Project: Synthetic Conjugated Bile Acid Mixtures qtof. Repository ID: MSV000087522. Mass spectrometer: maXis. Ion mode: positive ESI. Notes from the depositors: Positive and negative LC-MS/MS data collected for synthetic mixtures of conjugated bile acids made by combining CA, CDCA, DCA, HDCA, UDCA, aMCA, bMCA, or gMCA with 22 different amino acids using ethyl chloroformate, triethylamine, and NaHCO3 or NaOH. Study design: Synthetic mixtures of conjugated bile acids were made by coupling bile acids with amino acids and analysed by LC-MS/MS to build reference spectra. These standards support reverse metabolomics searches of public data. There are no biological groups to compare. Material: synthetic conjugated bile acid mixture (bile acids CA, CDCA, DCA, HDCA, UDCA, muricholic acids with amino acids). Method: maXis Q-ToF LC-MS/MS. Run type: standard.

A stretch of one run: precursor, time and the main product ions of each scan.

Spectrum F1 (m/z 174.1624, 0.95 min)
Product m/z,Relative intensity
78.996,80
84.079,54
84.959,312
85.943,116
86.093,170
90.902,356
91.945,95
98.062,57
120.087,85
120.978,54
129.068,93
129.103,999
140.947,52
170.964,72

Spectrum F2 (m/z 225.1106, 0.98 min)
Product m/z,Relative intensity
83.059,285
93.045,214
95.061,90
109.064,153
110.072,632
118.040,95
118.941,63
121.039,70
136.051,999
138.104,199
154.061,266
182.059,86
182.093,682
209.016,81

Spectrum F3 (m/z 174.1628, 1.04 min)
Product m/z,Relative intensity
84.959,178
86.094,80
90.902,125
91.054,52
93.900,59
99.926,55
102.970,45
108.081,48
116.932,62
117.938,61
128.918,52
129.102,999
136.953,53
156.960,61

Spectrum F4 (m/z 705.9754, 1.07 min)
Product m/z,Relative intensity
284.951,93
347.096,86
442.965,88
449.882,96
529.804,78
568.183,88
569.721,83
579.727,78
602.022,309
622.035,101
644.010,999
644.286,101
645.019,301
685.965,80

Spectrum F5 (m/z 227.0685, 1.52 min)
Product m/z,Relative intensity
81.044,78
82.050,72
83.058,156
102.971,53
109.062,131
110.072,474
111.058,57
136.052,999
137.053,61
138.105,78
182.092,324
184.111,54
184.931,61
184.973,86

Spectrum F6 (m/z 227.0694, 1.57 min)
Product m/z,Relative intensity
83.057,50
84.958,136
90.948,52
95.063,90
109.064,47
110.071,374
116.953,61
119.975,95
123.083,63
136.050,999
154.067,168
159.971,57
182.059,69
182.094,518

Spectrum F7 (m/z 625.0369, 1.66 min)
Product m/z,Relative intensity
331.954,21
393.972,33
413.980,24
415.974,23
455.989,31
475.994,32
477.990,56
540.006,139
541.011,25
558.018,51
622.029,999
623.032,163

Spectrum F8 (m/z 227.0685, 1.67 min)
Product m/z,Relative intensity
81.043,70
83.057,256
109.064,98
110.070,591
111.074,50
116.973,49
128.953,61
136.051,999
136.956,77
142.980,54
154.061,53
170.960,49
174.987,65
182.095,567

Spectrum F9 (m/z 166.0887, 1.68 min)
Product m/z,Relative intensity
77.036,34
84.958,239
91.053,46
93.069,93
95.049,30
102.969,38
103.054,592
104.056,74
105.957,26
118.943,41
119.073,44
120.080,999
121.086,123
133.977,26

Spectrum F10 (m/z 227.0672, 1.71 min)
Product m/z,Relative intensity
83.057,223
93.043,105
95.060,74
109.063,295
110.071,999
117.971,84
118.039,196
136.052,896
154.064,131
179.934,93
182.094,331
189.981,76
208.040,93
211.113,84

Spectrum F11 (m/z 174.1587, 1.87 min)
Product m/z,Relative intensity
84.959,635
85.941,68
86.094,71
86.955,89
90.902,268
102.970,150
103.054,81
103.975,89
120.981,92
129.103,999
131.928,79
149.945,63
156.964,71
168.966,71

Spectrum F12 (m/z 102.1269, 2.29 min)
Product m/z,Relative intensity
97.028,51
100.071,40
102.127,999

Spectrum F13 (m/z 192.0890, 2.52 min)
Product m/z,Relative intensity
75.062,45
82.026,504
84.040,76
84.080,44
85.028,40
100.039,999
102.053,107
107.050,47
110.024,134
128.035,130
133.065,35
143.001,36
146.046,191
146.082,81

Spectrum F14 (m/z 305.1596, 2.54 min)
Product m/z,Relative intensity
82.942,77
125.023,62
127.039,64
142.008,77
145.103,73
152.038,81
163.075,73
164.046,66
211.029,64
211.986,73
230.122,66
232.056,107
262.069,64
305.160,999

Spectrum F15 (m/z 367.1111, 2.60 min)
Product m/z,Relative intensity
111.095,54
116.069,70
118.060,50
160.000,489
161.000,87
206.041,999
207.047,95
209.091,194
221.026,56
240.038,52
266.151,49
303.219,50
347.188,54
365.113,67

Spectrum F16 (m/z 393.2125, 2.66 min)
Product m/z,Relative intensity
80.944,150
82.942,57
107.086,66
120.077,60
168.866,71
179.104,57
187.113,70
203.008,60
209.080,106
212.936,59
213.082,70
240.023,71
355.972,73
393.212,999

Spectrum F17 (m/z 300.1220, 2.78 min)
Product m/z,Relative intensity
81.042,95
82.050,99
83.058,60
109.061,76
110.071,838
123.090,67
136.052,999
138.106,161
147.082,54
154.062,120
164.084,70
182.094,915
183.099,79
184.110,88

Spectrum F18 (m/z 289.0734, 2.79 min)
Product m/z,Relative intensity
135.042,133
152.072,999
178.049,180
180.102,302
181.051,116
218.012,109
224.095,624
225.094,180
226.054,111
229.044,163
236.023,92
272.047,93
282.065,155
283.070,92

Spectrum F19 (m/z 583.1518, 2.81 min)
Product m/z,Relative intensity
159.118,79
230.792,84
246.052,79
268.025,553
269.026,129
286.019,102
296.051,89
314.065,999
315.066,317
354.161,79
359.180,79
372.906,84
417.021,81
439.291,81

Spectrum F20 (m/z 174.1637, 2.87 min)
Product m/z,Relative intensity
84.077,84
86.096,173
88.949,66
90.901,235
97.984,79
98.055,71
115.052,76
117.010,69
121.987,74
127.001,71
129.102,999
131.934,148
132.930,66
155.025,79

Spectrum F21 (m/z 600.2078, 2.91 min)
Product m/z,Relative intensity
226.041,243
232.058,106
244.051,494
253.059,57
262.063,999
263.064,97
280.073,207
295.099,110
313.109,300
314.115,60
413.126,571
414.127,94
431.136,939
432.141,151

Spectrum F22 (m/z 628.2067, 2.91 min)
Product m/z,Relative intensity
210.078,29
232.058,999
233.063,123
440.086,41
441.123,414
442.125,98
443.136,37
625.038,20

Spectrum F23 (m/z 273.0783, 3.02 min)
Product m/z,Relative intensity
84.993,221
103.008,159
107.048,417
119.049,326
123.045,168
136.076,999
146.016,191
162.056,398
164.110,379
208.099,584
220.032,179
248.061,198
256.053,159
266.074,215

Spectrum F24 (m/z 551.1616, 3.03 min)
Product m/z,Relative intensity
91.011,56
129.103,49
134.061,52
180.037,127
222.004,89
250.030,53
252.027,784
253.028,88
295.124,49
298.011,49
298.067,999
299.069,98
336.680,52
365.988,53

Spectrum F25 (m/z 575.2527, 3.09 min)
Product m/z,Relative intensity
181.093,98
197.082,71
246.872,90
248.057,84
275.074,84
292.139,80
299.125,999
300.120,245
305.085,77
321.111,145
344.034,80
375.990,104
392.906,73
445.874,73

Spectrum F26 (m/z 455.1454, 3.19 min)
Product m/z,Relative intensity
160.033,100
188.034,254
189.029,53
200.024,56
220.003,962
221.012,96
228.059,82
234.073,477
235.073,149
237.113,47
266.046,999
267.050,337
268.045,70
268.153,48

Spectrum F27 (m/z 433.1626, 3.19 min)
Product m/z,Relative intensity
113.020,51
126.039,89
128.070,44
144.106,40
164.030,39
176.075,37
210.072,50
212.091,825
213.098,125
244.028,37
244.064,999
245.066,48
246.064,87
264.077,60

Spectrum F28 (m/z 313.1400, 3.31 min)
Product m/z,Relative intensity
91.054,86
97.064,91
138.097,140
151.067,89
186.118,97
195.113,999
203.025,94
210.922,97
236.097,89
243.141,113
253.141,113
268.095,97
311.151,91
313.138,808

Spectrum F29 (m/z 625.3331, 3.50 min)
Product m/z,Relative intensity
331.955,25
393.972,35
413.980,44
415.975,50
455.988,41
475.994,38
477.990,72
540.006,174
541.013,27
558.017,66
622.029,999
623.032,253

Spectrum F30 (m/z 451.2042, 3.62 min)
Product m/z,Relative intensity
174.053,183
202.048,444
248.089,999
249.093,163

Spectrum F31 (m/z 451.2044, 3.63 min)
Product m/z,Relative intensity
91.010,20
174.052,143
175.054,31
202.047,502
203.049,45
220.065,24
248.090,999
249.091,83
250.097,32

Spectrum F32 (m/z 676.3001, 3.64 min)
Product m/z,Relative intensity
202.049,139
226.107,41
248.089,999
249.093,132
473.188,181
474.194,54

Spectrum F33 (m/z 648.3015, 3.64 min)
Product m/z,Relative intensity
202.051,78
242.073,110
248.091,217
260.085,434
278.096,999
279.096,81
296.105,241
327.163,162
345.172,140
417.154,217
418.156,76
435.164,115
445.184,102
463.201,159

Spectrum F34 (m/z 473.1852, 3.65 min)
Product m/z,Relative intensity
169.012,56
169.050,58
174.050,271
197.098,82
202.046,709
232.064,87
233.081,60
248.091,999
249.089,109
289.110,58
305.921,60
320.040,63
337.232,58
402.797,60

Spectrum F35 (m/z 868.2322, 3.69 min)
Product m/z,Relative intensity
248.090,148
333.065,53
355.047,999
356.049,158
357.044,44
467.169,22

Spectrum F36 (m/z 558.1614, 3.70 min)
Product m/z,Relative intensity
132.099,29
174.051,33
202.050,107
248.090,291
249.090,97
251.095,27
270.170,27
290.053,31
299.192,31
333.068,45
355.047,999
356.052,132
357.043,55
373.049,34

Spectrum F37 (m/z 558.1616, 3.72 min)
Product m/z,Relative intensity
116.987,74
213.089,70
227.190,96
246.069,80
248.089,355
249.095,76
278.090,106
341.171,78
353.003,76
355.046,999
356.049,134
361.188,78
468.045,98
545.373,110

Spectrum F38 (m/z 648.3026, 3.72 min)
Product m/z,Relative intensity
202.044,80
242.071,324
248.090,224
260.083,388
278.092,999
279.096,124
296.103,373
334.071,82
335.068,181
345.175,169
417.155,241
435.166,128
445.187,293
463.194,198

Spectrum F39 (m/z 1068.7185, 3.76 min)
Product m/z,Relative intensity
523.376,172
524.379,53
546.355,999
547.357,337
548.361,69

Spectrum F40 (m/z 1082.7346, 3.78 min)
Product m/z,Relative intensity
537.391,330
538.395,111
539.397,21
546.355,999
547.358,317
548.360,50

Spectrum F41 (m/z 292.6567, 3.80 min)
Product m/z,Relative intensity
81.067,554
105.069,638
107.085,684
110.071,340
133.100,336
156.079,999
212.039,340
224.136,332
244.146,344
253.158,382
262.158,344
275.145,411
284.153,747
285.148,302

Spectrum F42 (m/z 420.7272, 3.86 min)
Product m/z,Relative intensity
196.048,33
206.127,32
249.149,30
254.154,31
275.158,59
284.167,141
293.172,371
294.176,44
302.179,999
302.679,538
303.180,114
304.175,41
311.183,609
311.683,264

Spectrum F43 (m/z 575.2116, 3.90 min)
Product m/z,Relative intensity
181.076,108
299.103,999
300.108,179
301.108,20

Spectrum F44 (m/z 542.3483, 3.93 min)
Product m/z,Relative intensity
110.071,390
156.078,874
337.254,270
483.357,142
485.367,709
486.367,144
492.324,535
493.317,150
503.376,434
510.336,999
521.383,210
528.344,803
539.396,707
540.403,256

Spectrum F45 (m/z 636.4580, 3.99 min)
Product m/z,Relative intensity
227.145,174
241.035,284
243.031,589
319.246,298
337.255,747
338.258,424
339.260,197
579.276,999
580.279,384
582.424,272
597.288,284
615.296,223
633.310,352
636.456,341

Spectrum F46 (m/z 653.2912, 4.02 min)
Product m/z,Relative intensity
84.079,33
221.215,41
263.015,85
337.261,56
338.264,28
413.271,32
456.263,27
492.337,27
500.297,42
516.262,49
550.289,30
565.401,75
635.288,46
653.288,999

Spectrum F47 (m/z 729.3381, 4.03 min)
Product m/z,Relative intensity
317.075,25
337.246,22
339.062,26
413.263,34
516.271,21
610.337,24
640.282,29
653.318,26
691.227,21
697.252,24
707.362,41
711.318,45
712.324,36
729.338,999

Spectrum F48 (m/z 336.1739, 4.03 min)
Product m/z,Relative intensity
147.118,88
151.064,140
155.016,180
167.015,99
178.028,146
182.030,137
199.151,87
208.043,114
210.021,80
211.009,999
213.165,79
227.151,107
309.262,113
319.243,86

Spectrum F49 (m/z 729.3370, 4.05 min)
Product m/z,Relative intensity
86.092,20
317.080,29
337.248,36
339.068,26
500.295,20
516.265,28
642.296,18
653.325,26
684.312,23
689.340,26
695.291,20
707.361,51
711.320,21
729.340,999

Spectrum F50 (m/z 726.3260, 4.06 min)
Product m/z,Relative intensity
107.089,221
113.062,221
191.080,215
317.082,241
449.123,221
518.915,215
593.567,261
671.330,349
685.030,228
700.395,215
707.357,999
708.358,804
709.383,248
723.357,221

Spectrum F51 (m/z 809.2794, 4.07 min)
Product m/z,Relative intensity
226.150,118
254.148,92
312.061,121
691.242,97
745.320,102
751.327,118
762.297,97
767.295,143
768.277,191
769.264,121
769.305,116
773.298,999
774.306,221
775.321,97

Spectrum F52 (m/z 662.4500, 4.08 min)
Product m/z,Relative intensity
209.079,70
242.159,104
300.080,64
327.124,74
337.255,179
346.253,68
382.669,96
407.320,120
469.340,128
477.063,64
493.327,66
540.013,74
583.385,94
662.449,999

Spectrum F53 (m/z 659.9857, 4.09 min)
Product m/z,Relative intensity
82.945,484
136.073,484
143.082,469
147.075,484
215.054,484
224.237,530
255.160,575
337.249,999
342.160,484
492.086,454
529.290,863
534.309,545
541.291,878
559.271,469

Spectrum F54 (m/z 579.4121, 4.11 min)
Product m/z,Relative intensity
148.119,76
172.111,70
213.180,83
227.142,68
228.149,68
277.144,68
290.920,65
309.186,89
337.261,212
453.262,72
479.106,72
540.291,281
576.449,68
579.415,999

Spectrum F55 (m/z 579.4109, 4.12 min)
Product m/z,Relative intensity
132.004,96
132.987,82
175.036,69
232.054,58
264.965,56
285.092,73
391.911,67
417.211,84
430.221,59
447.310,65
469.182,59
541.305,61
552.378,77
579.411,999

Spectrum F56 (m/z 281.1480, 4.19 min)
Product m/z,Relative intensity
81.068,275
109.991,316
119.088,290
125.003,497
133.063,301
145.103,357
163.042,401
171.011,542
189.021,999
207.030,602
241.144,480
246.152,292
250.149,337
281.149,320

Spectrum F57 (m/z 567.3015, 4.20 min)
Product m/z,Relative intensity
159.076,53
176.105,38
209.136,34
227.142,36
319.242,39
335.240,34
337.256,117
470.284,35
495.323,234
496.331,66
513.339,34
549.291,64
565.397,621
567.302,999

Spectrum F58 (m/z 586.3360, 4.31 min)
Product m/z,Relative intensity
152.076,116
156.078,103
159.081,125
198.087,746
335.239,197
336.240,145
353.252,167
413.270,309
495.341,109
553.328,213
561.319,134
570.351,181
571.336,999
572.353,210

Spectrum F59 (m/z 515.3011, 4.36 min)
Product m/z,Relative intensity
106.049,209
319.245,136
337.256,585
338.259,177
413.268,870
414.271,194
442.298,999
443.299,279
456.308,103
460.307,257
500.300,718
501.305,126
504.263,363
505.265,159

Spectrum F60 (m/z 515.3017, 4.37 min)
Product m/z,Relative intensity
106.049,179
319.245,152
337.255,570
338.260,175
413.268,968
414.273,136
442.297,999
443.299,283
456.311,112
460.309,263
500.301,732
501.303,137
504.264,425
505.270,107

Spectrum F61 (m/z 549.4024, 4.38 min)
Product m/z,Relative intensity
156.029,40
156.077,21
175.121,67
413.269,73
414.272,38
431.280,22
496.355,27
497.354,20
528.293,30
531.390,38
532.399,30
546.304,278
547.310,135
549.401,999

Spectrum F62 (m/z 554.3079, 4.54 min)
Product m/z,Relative intensity
137.101,24
150.063,47
162.076,55
209.137,29
293.228,28
337.257,64
351.234,70
456.247,32
456.319,24
492.273,226
493.276,104
510.282,269
511.286,81
554.307,999

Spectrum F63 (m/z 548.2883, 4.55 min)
Product m/z,Relative intensity
110.072,56
156.077,234
486.257,212
488.260,43
492.324,56
504.265,999
505.273,263
506.271,57
510.341,72
511.341,43
522.278,153
546.296,87
546.358,164
548.291,76

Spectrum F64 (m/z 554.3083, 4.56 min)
Product m/z,Relative intensity
202.109,18
211.149,21
257.195,20
335.233,18
337.259,45
351.236,17
353.249,18
428.264,20
474.260,19
492.271,115
493.274,32
510.281,251
511.288,55
554.307,999

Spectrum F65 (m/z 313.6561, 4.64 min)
Product m/z,Relative intensity
81.069,204
123.043,346
152.071,999
160.990,312
179.004,332
181.053,378
197.014,363
198.078,488
225.008,222
236.026,287
254.035,217
272.045,262
274.151,204
283.148,210

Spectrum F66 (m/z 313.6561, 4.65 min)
Product m/z,Relative intensity
105.070,222
107.084,223
109.101,153
152.072,999
179.004,272
181.051,275
193.017,168
197.014,333
198.077,424
225.007,276
229.040,382
254.037,232
272.048,215
305.150,281

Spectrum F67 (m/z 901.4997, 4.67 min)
Product m/z,Relative intensity
198.077,120
337.256,182
534.322,862
535.326,309
552.333,481
553.334,188
570.345,275
571.348,114
588.351,238
589.361,113
610.336,999
611.339,280
626.300,326
627.303,152

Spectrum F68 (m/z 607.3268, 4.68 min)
Product m/z,Relative intensity
152.074,131
198.079,715
220.061,135
227.143,105
319.241,244
337.255,648
338.260,154
413.270,511
414.270,96
534.322,999
535.325,450
552.331,204
553.330,100
592.323,314

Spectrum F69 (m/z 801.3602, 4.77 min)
Product m/z,Relative intensity
229.162,29
337.254,21
365.070,15
366.059,23
411.086,94
414.281,15
502.314,84
518.272,51
524.294,63
525.297,28
534.256,15
640.295,32
684.326,16
801.358,999

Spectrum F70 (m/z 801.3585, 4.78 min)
Product m/z,Relative intensity
338.267,13
366.069,14
389.099,11
411.085,68
412.084,12
413.268,44
502.314,40
524.302,22
525.304,18
622.265,18
683.337,24
684.335,15
783.348,49
801.359,999

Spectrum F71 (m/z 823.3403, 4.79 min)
Product m/z,Relative intensity
229.152,43
426.292,53
502.320,66
522.275,48
524.303,71
525.295,42
556.240,47
566.287,42
586.299,42
616.463,53
664.288,152
665.291,48
819.327,59
823.341,999

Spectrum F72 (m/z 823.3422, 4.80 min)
Product m/z,Relative intensity
80.946,60
204.023,58
385.186,58
426.297,62
459.106,62
503.311,93
524.302,210
525.297,135
582.300,89
656.291,66
664.301,193
666.283,71
819.332,62
823.344,999

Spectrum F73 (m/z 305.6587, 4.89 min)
Product m/z,Relative intensity
81.067,456
95.085,423
105.072,456
107.048,832
107.085,820
136.076,999
165.056,503
206.116,336
224.132,336
238.043,371
251.135,360
256.051,447
257.145,447
260.147,813

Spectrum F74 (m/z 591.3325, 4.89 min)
Product m/z,Relative intensity
159.078,86
182.083,129
205.121,165
319.245,130
337.255,505
406.313,94
413.266,125
495.323,533
518.328,225
519.331,109
541.364,999
542.369,109
559.376,237
576.330,84

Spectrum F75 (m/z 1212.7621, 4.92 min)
Product m/z,Relative intensity
582.355,25
600.365,48
601.371,22
617.377,504
618.376,999
619.379,350
620.382,77
639.358,32
640.356,145
641.358,47

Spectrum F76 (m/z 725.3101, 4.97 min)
Product m/z,Relative intensity
335.036,96
336.036,15
337.037,16
337.259,20
413.267,63
414.271,10
482.288,19
500.295,45
534.281,9
607.296,12
707.300,44
708.302,40
709.297,11
725.311,999

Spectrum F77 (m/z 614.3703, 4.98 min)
Product m/z,Relative intensity
156.079,52
182.095,262
227.103,55
228.101,999
319.244,89
337.255,250
518.337,56
541.367,48
564.344,788
565.348,132
582.354,749
583.358,104
600.365,603
601.367,80

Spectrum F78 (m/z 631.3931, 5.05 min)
Product m/z,Relative intensity
495.357,9
513.369,122
514.371,31
585.355,9
613.385,34
614.385,12
631.393,999

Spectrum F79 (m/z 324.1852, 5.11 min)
Product m/z,Relative intensity
84.080,425
95.084,252
211.044,281
229.054,532
247.064,999
252.156,348
270.163,480
275.095,457
275.179,263
284.183,369
293.104,336
297.167,313
306.173,920
315.178,467

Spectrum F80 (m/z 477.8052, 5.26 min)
Product m/z,Relative intensity
81.067,69
147.115,72
175.151,85
197.136,71
213.167,171
309.257,83
319.238,113
337.256,178
339.258,78
355.267,999
356.269,455
357.269,77
424.284,71
465.256,106

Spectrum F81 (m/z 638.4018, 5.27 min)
Product m/z,Relative intensity
159.079,313
209.139,153
213.166,174
227.146,133
293.228,121
319.245,237
337.256,711
338.256,123
454.336,174
495.324,999
496.327,435
601.361,139
603.391,182
638.397,135

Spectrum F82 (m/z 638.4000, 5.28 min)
Product m/z,Relative intensity
113.071,105
118.085,113
159.076,278
176.105,96
209.134,135
232.057,115
320.257,118
337.256,525
338.259,331
495.323,999
496.333,316
512.355,100
530.363,98
552.325,107

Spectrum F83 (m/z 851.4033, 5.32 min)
Product m/z,Relative intensity
319.243,197
326.076,121
337.258,532
338.253,114
415.077,113
461.123,999
462.133,117
543.175,94
552.333,117
553.325,150
751.371,133
779.359,92
797.367,291
837.421,102

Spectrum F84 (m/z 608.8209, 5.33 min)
Product m/z,Relative intensity
147.077,570
199.152,187
209.134,352
319.242,348
337.254,974
338.259,354
386.668,329
387.171,184
483.325,999
484.323,226
554.791,392
555.296,551
555.790,230
556.304,199

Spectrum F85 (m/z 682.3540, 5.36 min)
Product m/z,Relative intensity
197.136,19
227.107,67
246.072,23
249.162,19
273.109,52
292.084,142
300.830,17
337.266,24
412.285,19
413.262,55
431.271,23
664.348,54
665.349,27
682.353,999

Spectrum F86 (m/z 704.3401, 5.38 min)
Product m/z,Relative intensity
90.975,35
245.962,31
295.218,31
313.069,42
469.352,36
530.341,36
640.292,32
644.014,61
650.304,38
658.295,417
659.298,151
660.313,45
702.382,51
704.339,999

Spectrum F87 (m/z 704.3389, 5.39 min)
Product m/z,Relative intensity
158.127,39
193.024,34
332.889,34
337.246,44
355.270,34
473.219,38
614.309,54
632.309,34
658.295,629
659.297,266
660.306,57
668.323,43
702.298,78
704.338,999

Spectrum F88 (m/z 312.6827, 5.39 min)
Product m/z,Relative intensity
135.042,421
145.104,126
152.071,999
157.102,143
159.117,175
163.039,194
196.061,134
199.153,130
209.122,161
224.095,471
227.179,116
237.118,115
309.260,840
310.265,154

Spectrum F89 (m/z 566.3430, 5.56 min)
Product m/z,Relative intensity
160.062,34
161.133,21
185.134,18
223.150,21
225.166,22
227.149,20
231.173,17
319.242,35
337.254,125
514.323,22
530.320,30
544.355,29
563.321,17
566.342,999

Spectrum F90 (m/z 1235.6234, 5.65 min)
Product m/z,Relative intensity
502.333,30
520.341,26
578.337,81
600.325,85
601.321,25
682.356,999
683.360,395
684.360,99
685.356,20
1177.651,31
1235.622,873

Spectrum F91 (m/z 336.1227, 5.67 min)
Product m/z,Relative intensity
125.062,56
142.080,65
143.086,65
149.022,61
199.148,60
208.031,54
237.131,123
253.188,60
267.158,60
288.065,58
293.183,74
308.091,143
310.257,54
336.122,999
